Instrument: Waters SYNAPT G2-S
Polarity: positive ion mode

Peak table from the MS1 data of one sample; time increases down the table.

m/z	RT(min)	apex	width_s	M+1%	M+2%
318.8618	2.16	3.7e2	28	-	-
270.9032	2.16	3.5e2	64	-	-
260.8903	2.16	3.2e2	72	-	-
141.0719	2.16	3.0e2	56	-	-
393.8178	2.16	2.9e2	44	-	-
422.8540	2.16	2.9e2	20	-	-
475.8093	2.16	2.8e2	31	-	-
438.8263	2.16	2.5e2	31	-	-
480.7816	2.16	2.4e2	33	-	-
304.8829	2.16	2.4e2	52	-	-
162.9388	2.24	4.5e2	108	-	-
347.8133	2.24	4.4e2	48	-	-
195.1220	2.24	3.6e2	28	-	-
319.8547	2.24	3.3e2	56	-	-
264.8999	2.24	3.1e2	95	-	-
315.8612	2.24	2.5e2	36	-	-
402.7759	2.24	2.5e2	95	-	-
309.8497	2.24	2.4e2	23	-	-
234.9009	2.30	6.0e2	136	-	-
347.8552	2.30	4.7e2	28	-	-
439.7903	2.30	3.7e2	41	-	-
507.7745	2.30	3.6e2	61	-	-
437.8214	2.30	3.3e2	125	-	-
365.1086	2.30	3.1e2	36	-	-
387.8397	2.30	3.0e2	53	-	-
447.8127	2.30	2.9e2	33	-	-
270.9122	2.30	2.8e2	36	-	-
209.9386	2.30	2.7e2	40	-	-
428.0334	2.30	2.6e2	79	-	-
170.0963	2.30	2.6e2	61	-	-
369.8318	2.38	1.2e3	84	-	-
330.8528	2.38	4.9e2	44	-	-
256.9305	2.38	3.8e2	95	-	-
186.9011	2.38	3.1e2	15	-	-
194.9057	2.38	3.0e2	76	-	-
114.9714	2.38	2.9e2	53	-	-
198.9058	2.38	2.7e2	112	-	-
244.9099	2.38	2.6e2	72	-	-
554.7413	2.38	2.3e2	40	-	-
179.9166	2.43	6.7e2	112	-	-
